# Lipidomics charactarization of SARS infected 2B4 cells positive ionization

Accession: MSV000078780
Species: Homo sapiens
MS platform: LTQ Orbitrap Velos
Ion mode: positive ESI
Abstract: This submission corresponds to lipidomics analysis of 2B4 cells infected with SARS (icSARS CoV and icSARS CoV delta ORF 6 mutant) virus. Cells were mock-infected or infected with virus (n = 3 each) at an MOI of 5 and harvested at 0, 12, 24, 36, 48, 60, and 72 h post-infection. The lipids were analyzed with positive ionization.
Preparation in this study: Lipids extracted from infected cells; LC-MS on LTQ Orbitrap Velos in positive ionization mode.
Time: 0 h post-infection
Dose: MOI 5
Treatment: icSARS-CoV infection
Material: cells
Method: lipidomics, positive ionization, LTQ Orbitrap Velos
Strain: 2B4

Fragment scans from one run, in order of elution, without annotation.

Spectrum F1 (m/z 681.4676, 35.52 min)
199.0586 44
229.0569 23
243.0485 25
251.0995 53
259.0327 57
277.0568 39
279.0750 27
393.3523 49
411.3774 46
501.5777 38
543.3788 327
545.3923 206
557.5493 123
561.3856 575
597.4393 91
607.4141 47
625.4300 239
663.4855 999
664.5767 24
673.1861 21

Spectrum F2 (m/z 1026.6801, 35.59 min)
479.1982 21
520.6154 65
521.5448 134
522.4850 140
539.7053 48
540.5505 187
593.3058 22
684.7093 56
695.6840 30
700.9283 28
702.5323 51
716.4074 21
786.2689 24
808.4206 22
840.5854 22
846.6396 54
864.5029 131
934.7674 26
967.8196 20
995.5267 29
996.7806 46
1007.1080 28
1008.7474 999
1015.1670 43

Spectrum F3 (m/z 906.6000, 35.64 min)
241.9336 104
283.0840 162
298.2805 148
405.1824 97
552.5861 136
578.1617 144
580.3509 167
604.4608 185
605.4974 308
607.1609 289
623.5591 95
625.3943 100
627.6566 112
633.7189 117
645.5501 215
646.5250 999
748.6823 163
754.8356 166
765.6793 168
821.6021 247
846.6969 125
847.6389 377
862.6663 170
870.6533 203
878.0007 191
888.6983 835
889.6781 353
895.2340 204

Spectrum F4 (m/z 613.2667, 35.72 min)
239.1453 350
269.1463 36
327.2475 217
339.8926 118
358.0334 24
501.2957 100
556.6089 60
557.3601 999
594.3792 38
595.5993 269
596.2258 692
596.9132 53

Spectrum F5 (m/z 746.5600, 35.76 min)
183.9911 999
184.9657 178
186.0359 62
339.2994 21
359.2169 74
361.2106 21
362.1958 33
386.1438 81
388.2236 311
408.1724 24
605.5504 105
622.5086 32
728.5178 110
729.5802 20
746.5659 34

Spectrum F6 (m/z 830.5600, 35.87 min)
184.0223 999
510.4588 22
526.2863 21
629.7617 29
630.5920 21
631.6043 357
645.6154 216
646.5103 57
647.5853 78
668.6919 180
689.6456 29
769.4674 25
770.5406 309
771.5111 469
772.4810 33
812.0283 22
812.7428 116
830.5641 44

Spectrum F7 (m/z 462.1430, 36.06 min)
95.0247 278
102.1086 221
121.0735 221
210.8823 237
269.1981 253
285.1682 301
298.7019 247
308.1914 260
341.0147 360
359.0259 999
391.8058 238
395.1417 214
423.2248 210

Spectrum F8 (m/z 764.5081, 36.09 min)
95.0850 25
184.0721 999
337.2712 100
623.4984 115

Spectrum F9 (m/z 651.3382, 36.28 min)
184.0323 46
277.2702 69
295.2473 690
321.9846 354
341.2928 122
356.9803 22
367.2616 21
371.0225 32
539.3975 40
594.4040 37
595.3684 494
632.7996 54
634.2319 999

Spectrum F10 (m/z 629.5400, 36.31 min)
161.0896 20
163.1525 29
173.2165 23
175.2094 24
189.0846 23
201.1026 24
203.1392 31
205.1923 20
267.2247 50
269.2495 27
270.2492 27
271.1974 90
289.2181 76
327.2263 31
341.2819 999
342.2703 486
343.2790 273
344.2930 20
345.2604 262
377.2953 22
537.3489 27
555.4095 76
573.3663 190
593.3831 42
611.5125 79
612.4608 35

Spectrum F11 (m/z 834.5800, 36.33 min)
184.0229 999
185.0157 200
186.0199 54
207.9509 23
563.4169 62
627.5151 28
647.4753 88
649.5667 274
675.5422 50
676.5024 73
692.5219 29
747.5380 269
748.6091 35
775.6524 24
788.6788 32
816.6223 56
817.6713 21

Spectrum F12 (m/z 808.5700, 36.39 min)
183.9981 999
184.9787 181
185.9893 50
482.3474 27
537.3490 73
606.4583 21
621.4288 99
623.5888 51
649.4261 46
650.5188 118
666.4420 61
667.5932 32
749.5081 27
762.5510 43
790.6497 51

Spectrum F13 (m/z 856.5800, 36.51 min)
184.0016 999
184.8889 50
526.4733 21
657.6722 152
671.6535 60
672.6431 38
673.6237 26
769.4339 91
770.5132 45
776.4996 41
796.5845 141
797.5486 123
798.5207 24
837.9881 25
838.6382 70
839.5925 30

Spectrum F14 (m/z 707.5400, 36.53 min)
184.0129 999
185.0122 212
186.0598 24
583.5021 60
595.3584 59
651.4537 565
689.5216 33

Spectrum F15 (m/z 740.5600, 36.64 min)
184.0277 646
557.4957 25
597.5298 37
598.5665 64
599.5112 999
600.1496 37
681.4543 129

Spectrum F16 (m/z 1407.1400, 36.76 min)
685.6704 29
686.6634 31
703.6182 971
704.6311 999
717.6518 40
718.6489 44
886.7183 604
887.7036 779

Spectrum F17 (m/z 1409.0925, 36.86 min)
685.7140 26
703.6008 706
704.6489 117
705.6337 132
706.5772 806
707.2128 22
717.7245 37
720.4907 88
809.7378 26
886.7751 52
887.6858 58
888.9314 158
889.6338 999

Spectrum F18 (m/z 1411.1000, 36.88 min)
703.6122 340
704.6208 565
705.6022 355
706.5679 426
707.5662 751
708.5533 380
718.6332 33
719.7128 20
720.6327 49
721.6027 86
722.6896 39
887.7314 30
888.9358 39
889.6808 377
890.6603 999
891.6439 702
892.6537 25
1352.1156 23

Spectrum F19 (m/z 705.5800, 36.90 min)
184.0126 999
185.0013 328
185.9879 129
687.5886 205

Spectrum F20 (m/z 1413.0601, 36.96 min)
705.8681 58
706.5959 935
707.5718 999
708.5724 55
709.5741 31
720.6005 119
721.5981 158
889.6393 62
890.6573 87
891.6503 48
892.6201 47
1353.9935 69

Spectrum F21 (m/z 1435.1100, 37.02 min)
685.6672 20
703.5939 589
704.6769 37
705.6832 21
717.6078 30
731.5978 40
732.5864 779
746.6077 78
914.7068 70
915.6641 999
916.5846 20

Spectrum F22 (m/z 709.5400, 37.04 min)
183.9960 999
184.9913 422
186.0016 345
186.9988 46
653.4765 40

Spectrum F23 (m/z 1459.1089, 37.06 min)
703.5793 539
704.2252 21
717.6039 39
756.5821 768
770.5479 104
939.6208 999
940.2782 28

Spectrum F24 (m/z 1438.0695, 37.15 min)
704.7137 51
705.7088 42
706.5724 887
707.5129 30
720.5918 138
731.7219 28
732.5923 999
733.6033 61
734.5734 79
735.6770 27
746.6090 138
889.6272 43
915.7451 64
916.6838 45
917.6583 75
918.7557 60
1379.1052 59

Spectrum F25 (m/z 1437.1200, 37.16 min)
686.6663 27
703.5806 345
704.5663 610
705.6631 311
706.6047 94
707.5750 124
718.6478 33
719.7433 39
720.6688 33
730.5905 99
731.5724 131
732.5636 457
733.5562 820
734.5607 535
744.7416 28
746.6660 53
747.6255 109
748.5219 37
887.8364 21
915.6360 339
916.6642 999
917.7135 790
1378.0243 77
1419.2289 22

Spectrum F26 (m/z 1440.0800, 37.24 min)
706.5571 563
707.5706 906
708.5829 502
720.5817 88
721.6620 151
722.6249 93
732.5968 552
733.6036 999
734.5873 695
746.6293 66
747.6619 123
748.6093 94
889.6874 41
890.6504 70
891.6266 39
915.6506 25
916.7598 57
917.7693 41
1381.1421 122

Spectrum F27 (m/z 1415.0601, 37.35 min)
706.5361 378
707.5864 960
708.5743 999
709.5542 419
710.5251 23
721.6316 190
722.6053 123
723.6326 84
793.6962 32
890.6765 54
891.6482 45
892.7361 22
1355.4354 25
1356.1826 73

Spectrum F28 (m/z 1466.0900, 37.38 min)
706.5293 50
707.5903 24
732.5704 593
733.5784 999
734.5852 625
746.6765 84
747.5816 124
748.5914 95
759.6094 29
760.5997 59
915.7058 32
916.6317 58
917.7194 54
1407.0679 43

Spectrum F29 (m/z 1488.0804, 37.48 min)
705.7440 33
706.5514 774
707.6567 51
708.6215 22
720.5966 147
730.7609 22
732.5703 878
733.5518 27
746.6880 157
754.6874 23
755.5540 57
756.5959 999
770.5945 112
780.6798 22
781.5760 51
782.6028 927
784.7120 37
796.6676 125
889.4083 48
915.6149 31
939.8038 41
965.7629 68
966.7036 34
967.6797 52
968.7133 41
1429.1107 120

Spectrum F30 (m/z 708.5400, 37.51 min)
184.0722 999
185.0758 271
186.0766 119

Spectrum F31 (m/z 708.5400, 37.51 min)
184.0384 999
185.0275 306
186.0303 145

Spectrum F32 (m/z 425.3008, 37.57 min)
165.0533 25
175.1064 81
203.1200 371
204.1024 38
205.1145 22
221.1323 26
233.1629 57
243.0620 37
257.0843 275
311.1846 21
313.1684 198
368.2729 38
369.2235 999
369.9236 48
397.3121 31
407.3053 44

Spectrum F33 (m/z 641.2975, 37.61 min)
249.2710 35
267.2372 683
339.9810 199
419.2496 22
420.2699 41
476.3182 27
528.2838 59
529.3309 23
583.3604 62
584.3489 579
585.3435 268
622.9237 41
624.2112 999
624.9719 23

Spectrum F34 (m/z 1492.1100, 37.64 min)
732.5862 693
733.5693 849
734.5842 525
746.6439 82
747.5973 101
748.6825 60
758.6128 517
759.5959 999
760.5974 787
772.6884 74
773.7330 131
774.6364 90
915.7053 23
916.6764 37
917.7367 32
942.7188 53
943.7382 51
1433.1060 120

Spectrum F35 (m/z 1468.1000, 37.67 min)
703.6678 74
704.5760 76
707.5765 37
708.6551 28
709.5170 22
732.5652 268
733.5768 780
734.5775 999
735.5706 845
736.6516 316
746.6047 39
747.5674 98
748.5808 144
749.6320 132
750.6628 40
759.6292 25
760.6513 51
761.6863 46
762.7025 37
764.5683 121
765.6616 127
917.6757 51
918.7239 60
919.7136 39
947.5945 90
948.6646 156
1408.1309 20
1409.1625 75

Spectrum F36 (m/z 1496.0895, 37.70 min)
706.6606 32
732.5760 761
746.6007 110
764.6035 999
765.5068 20
778.5869 133
790.6083 45
915.7247 54
947.7090 31
1437.2891 49

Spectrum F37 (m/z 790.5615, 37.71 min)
184.0460 250
524.3133 27
605.5861 999
606.2939 32
649.5574 135

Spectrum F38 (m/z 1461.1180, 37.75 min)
703.6034 570
704.6230 25
717.6604 22
728.6223 65
729.5686 151
732.6390 111
746.5092 21
754.6617 68
755.6088 55
758.5987 771
772.6903 65
861.6299 40
882.6592 21
915.6477 150
941.6580 999

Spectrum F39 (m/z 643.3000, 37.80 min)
267.2535 327
268.2291 121
269.2626 107
340.0862 35
341.0731 49
342.0138 100
586.4749 26
624.5463 31
626.2435 999

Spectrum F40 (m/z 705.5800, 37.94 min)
184.0206 999
185.0163 336
186.0657 124
687.6412 230

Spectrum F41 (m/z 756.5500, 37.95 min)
184.0040 999
571.4955 27
572.4985 94
573.4898 127
695.5369 40
696.5052 508
697.4838 873
698.1667 34

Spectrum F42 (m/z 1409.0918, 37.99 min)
677.6375 29
703.5803 599
704.5708 31
705.7708 26
706.5708 759
717.6125 50
720.6459 76
732.6558 31
733.6742 26
889.5886 999
890.5292 23

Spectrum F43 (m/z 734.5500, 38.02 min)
184.0391 999
185.0431 303
186.0347 121

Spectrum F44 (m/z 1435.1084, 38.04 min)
685.6094 21
703.6041 597
717.7170 26
732.5850 734
733.5963 23
746.6108 82
915.6537 999

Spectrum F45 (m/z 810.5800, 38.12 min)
184.0014 999
184.9843 233
185.9994 84
625.5111 149
669.6733 23
725.6884 20
792.5657 23
793.5474 40

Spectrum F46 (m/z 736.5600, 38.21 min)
184.0071 999
184.9974 367
186.0136 357
186.9915 110
351.2920 27
595.5472 72
677.4605 25
718.5481 39
719.5071 22

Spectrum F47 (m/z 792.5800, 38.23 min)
183.9805 999
184.9769 37
605.5894 34
606.5766 48
607.5447 260
650.5486 31
651.5287 287
733.4954 36
774.4805 23

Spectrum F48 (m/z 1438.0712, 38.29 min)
705.6545 31
706.5510 973
720.6492 120
732.5750 999
733.5939 37
746.5809 135
889.6821 42
915.6152 62
916.7401 22
917.7056 22
1379.1367 63

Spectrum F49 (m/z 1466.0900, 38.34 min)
706.5341 27
707.5639 36
732.5977 596
733.5986 999
734.5851 631
746.5957 82
747.5974 150
748.6057 85
758.6105 21
759.6765 50
760.6323 40
915.6727 29
916.6647 55
917.6766 41
1407.1239 74

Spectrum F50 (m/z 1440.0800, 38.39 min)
706.5662 581
707.5964 999
708.5803 437
720.6549 90
721.5826 150
722.6852 62
732.5863 566
733.5845 935
734.6011 724
735.8795 30
746.7769 53
747.6653 168
748.7288 78
819.8068 21
831.7526 22
890.6603 56
891.7122 37
916.7463 56
917.8025 75
1381.0730 107

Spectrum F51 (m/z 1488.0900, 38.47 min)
705.6271 46
706.5593 784
720.6570 120
730.6180 22
732.5902 62
756.5803 82
758.5388 28
782.6077 999
783.6545 89
784.6302 26
796.6732 141
889.7574 39
965.6597 84
966.6560 33
967.7246 39
1429.1559 65
